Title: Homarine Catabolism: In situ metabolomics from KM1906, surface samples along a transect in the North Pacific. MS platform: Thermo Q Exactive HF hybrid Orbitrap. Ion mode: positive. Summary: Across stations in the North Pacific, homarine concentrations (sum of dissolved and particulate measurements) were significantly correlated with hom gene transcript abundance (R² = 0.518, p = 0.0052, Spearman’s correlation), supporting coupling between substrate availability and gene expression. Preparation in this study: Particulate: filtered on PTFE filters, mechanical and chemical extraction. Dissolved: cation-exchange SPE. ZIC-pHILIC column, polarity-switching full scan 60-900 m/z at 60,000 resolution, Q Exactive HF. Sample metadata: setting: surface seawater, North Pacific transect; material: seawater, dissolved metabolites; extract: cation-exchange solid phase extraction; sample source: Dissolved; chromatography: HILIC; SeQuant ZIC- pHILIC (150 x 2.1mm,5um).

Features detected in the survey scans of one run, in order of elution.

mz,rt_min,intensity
163.033,19.32,1.6e4
141.051,19.33,5.4e4
404.859,19.33,2.2e4
294.973,19.33,2.1e4
135.067,19.35,1.8e4
185.154,19.35,1.5e4
115.076,19.36,1.6e4
124.041,19.40,2.9e4
504.861,19.41,1.5e4
136.950,19.43,5.7e4
141.051,19.46,5.4e4
239.932,19.47,1.5e4
380.859,19.47,1.4e4
183.102,19.49,1.6e4
75.094,19.50,1.5e4
478.866,19.54,4.6e4
77.039,19.55,4.7e4
195.088,19.55,1.9e4
212.212,19.57,1.7e4
173.081,19.57,1.5e4
479.863,19.58,2.4e4
141.051,19.60,6.1e4
313.983,19.60,2.7e4
178.903,19.60,1.5e4
379.901,19.64,1.4e4
304.248,19.66,1.8e4
416.374,19.66,1.8e4
318.939,19.68,3.5e4
249.185,19.68,1.7e4
195.121,19.68,1.6e4
552.871,19.72,1.6e4
188.128,19.74,1.5e4
340.883,19.74,1.5e4
318.900,19.75,1.5e4
82.014,19.75,1.5e4
357.973,19.75,1.4e4
266.915,19.77,1.7e4
108.056,19.77,1.5e4
96.056,19.78,6.8e4
97.040,19.78,6.3e4
96.045,19.78,5.5e4
120.056,19.78,5.0e4
85.051,19.78,4.7e4
69.045,19.78,3.8e4
123.056,19.78,3.7e4
70.041,19.78,2.9e4
124.051,19.78,2.8e4
86.097,19.78,2.0e4
148.112,19.78,2.0e4
227.251,19.78,1.9e4
195.088,19.78,1.8e4
71.050,19.78,1.8e4
102.055,19.78,1.7e4
143.011,19.78,1.6e4
73.085,19.78,1.5e4
280.984,19.78,1.5e4
399.028,19.78,1.4e4
88.051,19.80,3.6e4
101.079,19.80,1.7e4
84.081,19.80,1.6e4
221.017,19.80,1.6e4
195.138,19.80,1.5e4
214.984,19.80,1.5e4
110.060,19.80,1.5e4
185.154,19.80,1.5e4
234.116,19.80,1.4e4
106.066,19.82,1.8e4
99.067,19.82,1.7e4
151.097,19.82,1.6e4
159.065,19.82,1.6e4
125.096,19.82,1.5e4
84.045,19.83,1.9e4
102.034,19.83,1.6e4
211.170,19.83,1.4e4
384.403,19.83,1.4e4
209.154,19.85,1.7e4
119.062,19.85,1.4e4
398.913,19.86,1.8e4
453.881,19.86,1.4e4
322.867,19.88,1.6e4
255.116,19.88,1.5e4
230.140,19.88,1.5e4
144.081,19.89,1.9e4
211.062,19.89,1.7e4
135.067,19.89,1.7e4
230.175,19.89,1.5e4
334.090,19.91,2.4e4
130.061,19.91,2.1e4
309.041,19.91,1.8e4
151.112,19.91,1.7e4
480.859,19.91,1.7e4
128.144,19.91,1.5e4
300.928,19.92,2.0e4
279.915,19.92,1.5e4
136.076,19.92,1.5e4
111.039,19.92,1.5e4
176.962,19.92,1.4e4
128.082,19.92,1.4e4
379.901,19.94,1.6e4
447.347,19.94,1.5e4
117.066,19.94,1.4e4
233.968,19.96,1.9e4
143.107,19.96,1.7e4
421.873,19.96,1.4e4
229.199,19.97,1.5e4
160.023,19.99,5.1e4
115.050,19.99,1.8e4
73.077,19.99,1.8e4
316.189,19.99,1.6e4
416.861,19.99,1.5e4
233.122,19.99,1.4e4
182.027,20.00,1.6e4
109.076,20.00,1.5e4
164.971,20.02,1.9e4
211.097,20.03,2.4e4
236.898,20.03,2.2e4
197.154,20.03,1.5e4
475.893,20.03,1.4e4
289.248,20.05,1.8e4
139.075,20.05,1.6e4
362.929,20.05,1.5e4
496.872,20.06,1.5e4
312.041,20.06,1.4e4
170.118,20.06,1.4e4
84.058,20.08,1.7e4
453.881,20.08,1.6e4
128.093,20.09,1.8e4
265.177,20.09,1.8e4
173.081,20.09,1.6e4
89.035,20.11,2.5e4
178.986,20.11,2.4e4
156.991,20.11,2.1e4
230.140,20.11,1.7e4
198.149,20.13,2.1e4
492.324,20.13,1.7e4
298.902,20.13,1.6e4
210.930,20.13,1.6e4
89.060,20.13,1.5e4
239.932,20.14,1.7e4
506.852,20.14,1.7e4
216.160,20.14,1.6e4
209.154,20.14,1.6e4
108.081,20.14,1.5e4
383.876,20.16,1.5e4
374.857,20.16,1.4e4
379.901,20.17,1.9e4
233.967,20.17,1.7e4
240.142,20.17,1.7e4
210.196,20.17,1.5e4
77.039,20.19,5.6e4
373.946,20.20,2.0e4
109.076,20.20,1.5e4
84.045,20.22,1.6e4
101.060,20.27,2.3e4
165.068,20.27,1.8e4
316.188,20.27,1.7e4
261.121,20.27,1.5e4
169.086,20.28,1.5e4
178.123,20.30,2.0e4
180.940,20.30,1.9e4
171.959,20.30,1.8e4
227.255,20.30,1.8e4
178.903,20.30,1.5e4
312.041,20.31,1.6e4
188.128,20.31,1.6e4
218.984,20.33,2.1e4
111.081,20.33,1.7e4
338.870,20.34,1.7e4
179.010,20.34,1.5e4
75.094,20.36,1.5e4
311.945,20.37,2.3e4
506.852,20.39,2.1e4
266.915,20.39,1.4e4
462.147,20.41,2.0e4
214.984,20.41,1.9e4
232.114,20.41,1.7e4
94.046,20.41,1.7e4
73.065,20.42,1.5e4
179.064,20.45,1.6e4
318.900,20.47,1.9e4
227.251,20.47,1.7e4
143.107,20.47,1.6e4
109.076,20.47,1.5e4
139.075,20.48,1.6e4
193.002,20.50,2.3e4
183.102,20.50,1.6e4
185.117,20.50,1.5e4
300.928,20.51,1.7e4
151.112,20.53,1.5e4
420.332,20.55,1.6e4
141.051,20.56,6.4e4
208.934,20.56,3.2e4
303.903,20.58,1.9e4
202.144,20.58,1.7e4
198.950,20.59,1.8e4
456.883,20.59,1.6e4
370.982,20.61,2.7e4
552.871,20.61,1.9e4
125.096,20.61,1.6e4
124.004,20.61,1.6e4
